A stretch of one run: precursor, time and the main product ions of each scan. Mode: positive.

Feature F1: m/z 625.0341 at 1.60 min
331.9541/1
393.9704/3
413.9770/2
415.9728/1
455.9876/2
475.9949/3
477.9896/5
540.0062/11
541.0084/2
558.0173/4
622.0289/100
623.0320/18

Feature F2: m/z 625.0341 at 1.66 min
331.9539/1
393.9704/2
413.9791/1
415.9726/2
455.9879/2
475.9935/2
477.9892/4
540.0061/11
541.0101/2
558.0165/4
622.0291/100
623.0319/19

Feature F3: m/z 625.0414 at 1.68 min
331.9537/1
393.9704/2
413.9772/2
415.9732/1
455.9879/2
475.9939/3
477.9899/5
540.0060/10
541.0067/1
558.0163/4
622.0289/100
623.0314/18

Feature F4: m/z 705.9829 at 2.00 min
84.9615/5
135.0030/5
582.0098/6
602.0292/10
644.0113/100
645.0082/11
705.9781/21

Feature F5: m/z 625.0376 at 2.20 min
331.9541/1
393.9720/2
413.9764/1
415.9722/2
455.9868/2
475.9947/2
477.9898/4
540.0067/12
541.0098/2
558.0172/4
622.0289/100
623.0312/18

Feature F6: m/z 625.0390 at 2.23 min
331.9553/1
351.9604/1
393.9702/2
413.9756/2
415.9735/1
455.9886/2
475.9944/2
477.9895/4
540.0065/12
541.0091/2
558.0174/3
622.0288/100
623.0316/18

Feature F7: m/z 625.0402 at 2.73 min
331.9549/1
393.9713/3
413.9766/2
415.9732/1
455.9880/2
475.9936/3
477.9901/4
540.0062/12
541.0082/1
558.0179/4
622.0290/100
623.0322/18

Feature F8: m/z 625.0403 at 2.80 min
331.9538/1
393.9714/3
413.9765/1
415.9716/1
455.9887/2
475.9943/2
477.9903/4
540.0059/12
541.0106/1
558.0178/4
622.0289/100
623.0319/18

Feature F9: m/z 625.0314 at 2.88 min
331.9546/1
393.9704/2
413.9759/1
415.9731/1
455.9893/2
475.9949/2
477.9901/4
540.0062/11
541.0089/1
558.0158/4
622.0286/100
623.0318/18

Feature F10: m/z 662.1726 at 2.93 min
499.1334/5
539.9976/5
621.9720/7
622.0272/100
662.1641/36

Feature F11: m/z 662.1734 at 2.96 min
499.1333/5
540.0009/6
622.0294/100
662.1661/41

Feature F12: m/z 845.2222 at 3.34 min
127.0412/9
162.0551/60
164.0349/20
169.0537/6
178.0497/6
188.0343/100
189.0363/7
206.0447/49
223.0957/5
224.0548/7
248.0563/5
296.0553/6
314.0695/6
332.0773/24
350.0873/26
368.1053/5
375.0618/5
440.0921/7
501.0949/11
644.0163/6

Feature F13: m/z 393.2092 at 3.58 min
147.0450/5
177.0539/3
219.0643/6
244.9239/3
393.2098/100

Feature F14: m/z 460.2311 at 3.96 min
86.0975/3
104.1079/21
124.9996/5
157.0856/2
166.0649/2
184.0730/100
185.0759/7
186.0793/2
222.0906/11
223.0942/2
224.1033/2
238.0850/3
256.0943/15
282.1089/2
299.1131/5
312.1216/20
313.1178/2
327.1378/2
331.0999/2
340.1548/2
394.1969/5
409.2213/2
426.2244/9
427.2316/3

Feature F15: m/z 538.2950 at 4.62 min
357.2067/6
359.2198/5
538.2952/100

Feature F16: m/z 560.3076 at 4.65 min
560.3089/100

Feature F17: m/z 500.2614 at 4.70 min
86.0921/5
104.1068/21
125.0000/5
184.0736/100
185.0750/6
222.0912/5
256.0942/13
299.1154/4
312.1201/26
313.1264/10
326.1338/7
368.1881/11
369.1932/5
423.2372/17
424.2442/4
451.2321/10
455.2286/4
466.2538/14

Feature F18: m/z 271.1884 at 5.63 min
91.0533/4
147.0807/9
271.1883/100

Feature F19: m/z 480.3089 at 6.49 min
67.0553/1
86.0977/5
98.9846/2
104.1077/34
105.1106/2
125.0003/7
146.9819/3
166.0612/3
181.0241/2
184.0734/100
185.0774/9
195.0562/1
213.0658/1
258.1086/2
285.2440/5
286.2423/1
297.2392/3
431.2167/19
432.2206/3
450.2961/3
451.3055/2
462.2962/3
463.3007/2
468.3073/9
469.3143/4
480.3099/7

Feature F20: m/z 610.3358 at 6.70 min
83.0860/1
95.0851/4
105.0728/1
109.1019/2
121.0987/1
122.0603/2
123.1154/2
158.0809/5
159.0805/1
161.1343/2
175.1498/2
176.0941/2
220.0376/12
238.0486/2
263.2361/4
274.0667/2
294.0759/1
337.2739/100
338.2764/23
339.2790/3

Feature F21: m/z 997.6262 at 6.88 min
104.1074/11
184.0735/20
502.3303/5
503.3353/1
520.3403/100
521.3436/29
522.3457/5

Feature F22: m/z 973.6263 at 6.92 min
104.1072/13
184.0738/23
185.0759/2
258.1100/1
314.2770/1
502.3308/5
503.3348/2
520.3406/100
521.3436/30
522.3429/4
542.3226/2
543.3242/1

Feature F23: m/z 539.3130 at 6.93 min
86.0974/5
104.1073/39
105.1115/2
136.9305/1
146.9821/23
176.9939/2
184.0735/2
240.0997/1
313.2732/1
319.1938/1
337.2053/2
337.2738/13
338.2784/1
359.2540/2
431.1883/1
439.2248/3
440.2244/1
449.1976/4
467.2065/2
473.1971/2
483.2484/100
484.2508/18
485.2551/2
492.2332/1
493.2415/1
502.3287/2
537.3035/15
539.3169/2

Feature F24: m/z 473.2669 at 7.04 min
120.9663/8
136.9315/4
145.9982/2
154.9422/2
164.0087/2
176.9915/3
192.9588/3
195.0030/12
210.9684/3
228.9801/3
252.9178/2
270.9294/2
290.9340/6
308.9452/7
313.2746/51
314.2753/6
346.9617/3
353.2675/7
364.9721/4
415.2223/15
416.2245/2
431.1874/6
432.1921/2
433.2328/100
434.2367/14
449.1990/15
450.2044/2
467.2100/4

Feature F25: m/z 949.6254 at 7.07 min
104.1073/9
184.0736/21
185.0761/1
478.3297/5
479.3316/1
496.3403/100
497.3435/25
498.3446/4

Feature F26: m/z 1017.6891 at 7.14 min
104.1072/12
184.0732/100
185.0763/6
459.2472/2
478.3294/5
479.3300/1
485.2628/3
496.3401/69
497.3438/20
498.3444/3
504.3460/2
510.3564/1
518.3226/4
519.3294/1
520.3380/2
522.3557/48
523.3589/15
524.3587/3
544.3372/6
545.3430/2
625.4539/1
703.3851/1
719.3492/1
1017.6873/24

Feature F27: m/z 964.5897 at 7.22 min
104.1072/2
155.0100/6
216.0629/5
229.0467/1
239.2370/2
247.0563/2
265.2555/1
308.2950/5
309.3001/1
313.2749/100
314.2757/11
339.2898/62
340.2917/13
341.2966/2
393.2390/4
419.2560/6
420.2575/2
449.2672/10
462.2979/17
463.3030/4
467.2784/5
480.3085/46
481.3103/12
482.3160/3
485.2699/2
522.3588/2
544.3356/7
545.3386/2

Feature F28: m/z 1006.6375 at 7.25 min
104.1077/10
184.0735/21
185.0777/2
504.3453/5
505.3488/1
522.3560/100
523.3599/30
524.3608/6

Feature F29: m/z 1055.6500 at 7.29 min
104.1075/3
485.2626/6
538.8200/1
539.3191/100
540.3224/29
541.3253/7
542.3282/1
544.3369/15
545.3411/2

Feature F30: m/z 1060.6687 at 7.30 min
104.1072/20
263.2366/3
337.2738/2
485.2654/27
486.2711/7
529.2529/6
533.2819/3
539.3179/27
540.3208/27
541.3238/8
542.3306/7
544.3361/100
545.3415/24
546.3318/3
547.3447/3

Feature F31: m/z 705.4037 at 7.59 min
184.0735/3
487.2824/3
543.3516/9
544.3474/3
644.0040/3
705.4026/100

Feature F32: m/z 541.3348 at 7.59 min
104.1068/11
146.9821/21
203.0560/4
337.2759/6
339.2920/7
341.3030/21
459.2466/7
483.2521/11
485.2611/10
487.2770/15
539.3181/5
541.3352/100

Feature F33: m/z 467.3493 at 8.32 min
184.0711/17
467.3507/100

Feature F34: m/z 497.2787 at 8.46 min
90.9768/4
104.1082/22
184.0736/100
185.0831/5
441.2164/19
442.2169/6
495.3119/5
497.2793/55

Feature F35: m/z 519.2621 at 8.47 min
86.0976/7
104.1077/20
124.9980/11
184.0741/82
185.0811/5
307.1162/8
313.2728/6
363.1671/9
459.2477/10
519.2607/100

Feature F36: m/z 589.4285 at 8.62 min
575.5222/7
587.5455/12
589.4301/100

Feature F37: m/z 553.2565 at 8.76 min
298.3447/3
419.1831/7
550.6316/30
551.6351/10
553.2599/100

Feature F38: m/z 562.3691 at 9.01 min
137.0543/3
282.2784/4
559.1310/18
559.4179/11
560.1373/12
560.3699/2
560.4189/6
562.3679/100

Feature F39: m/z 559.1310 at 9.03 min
209.0309/3
223.0648/5
225.0514/3
227.0403/4
281.0488/2
282.0520/2
286.0088/4
299.0595/2
302.0630/2
355.0700/3
357.0687/10
557.4025/2
559.1313/100

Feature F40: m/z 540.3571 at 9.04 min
73.0464/5
223.0663/14
225.0457/12
226.0480/7
256.2640/7
266.9980/10
268.0038/5
283.2676/12
284.2957/12
285.0101/18
286.0121/5
299.0622/12
300.0612/5
311.2931/11
355.0718/25
356.0709/14
357.0653/11
371.0984/4
372.1029/7
540.3552/100

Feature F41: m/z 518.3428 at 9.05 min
104.1070/7
184.0732/32
459.2502/11
460.2503/4
515.3902/6
518.3421/100

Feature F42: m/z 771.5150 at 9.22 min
95.0860/4
176.9904/3
184.0736/44
195.0029/100
197.0096/3
265.2486/3
339.2845/3
577.5259/10
578.5160/3
579.5211/3
599.5030/5
603.5302/6
771.5212/19

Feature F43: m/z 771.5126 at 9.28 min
176.9948/3
184.0733/50
195.0026/100
196.0064/7
306.2784/3
577.5190/15
578.5219/8
599.4960/8
600.5090/3
769.4994/3
771.5185/21

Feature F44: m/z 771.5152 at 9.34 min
95.0863/5
184.0742/48
195.0032/100
196.0066/7
306.2798/4
577.5153/24
578.5280/8
599.5017/6
600.5043/6
603.5361/8
617.5079/4
627.5347/5
768.4540/5
771.5193/39

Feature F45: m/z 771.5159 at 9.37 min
135.1200/4
184.0735/47
195.0037/100
515.2751/3
577.5203/12
578.5137/8
599.5058/4
603.5404/6
604.5372/3
768.4830/4
771.5187/18

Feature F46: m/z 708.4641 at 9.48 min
184.0706/4
597.4128/3
705.4892/3
708.4643/100

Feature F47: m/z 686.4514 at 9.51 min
133.0893/4
686.4485/100

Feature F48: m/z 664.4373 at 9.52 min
136.0640/3
311.2940/2
391.3087/3
643.5862/2
664.4377/100

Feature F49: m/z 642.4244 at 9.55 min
121.0125/2
133.0857/2
153.0051/2
171.0165/2
193.0880/2
284.8110/1
311.2983/2
312.2961/2
391.3109/2
642.4230/100

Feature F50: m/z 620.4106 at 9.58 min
125.9918/5
267.9403/3
269.9382/3
289.9479/7
290.9272/5
291.9394/4
311.9473/3
329.9575/3
331.9530/8
333.9495/4
351.9599/8
353.9558/5
373.9632/3
393.9713/20
395.9673/3
413.9777/10
415.9730/12
455.9894/18
457.9854/3
475.9942/23
476.9952/3
477.9894/41
478.9875/4
540.0057/100
541.0099/12
558.0178/31
559.0176/3
620.4114/25

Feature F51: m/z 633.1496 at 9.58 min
73.0471/2
207.0359/1
223.0629/3
224.0618/2
225.0606/2
226.0432/2
227.0544/1
266.9978/1
281.0485/2
282.0534/2
283.0574/1
285.0092/3
287.0130/2
299.0630/5
301.0598/3
342.0152/1
355.0730/5
356.0704/4
357.0682/8
358.0684/3
359.0298/2
361.0271/2
372.1010/2
373.0978/1
431.0903/1
598.4066/1
598.9011/1
633.1499/100

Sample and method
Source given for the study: food metagenome
Instrument: maXis
Study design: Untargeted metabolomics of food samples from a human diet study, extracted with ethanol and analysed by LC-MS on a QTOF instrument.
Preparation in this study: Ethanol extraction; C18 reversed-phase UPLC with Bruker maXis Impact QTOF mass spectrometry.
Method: C18 RP-UPLC, Bruker maXis Impact QTOF
Extract: ethanol
Material: food
Data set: ONR - Human Diet - QTOF
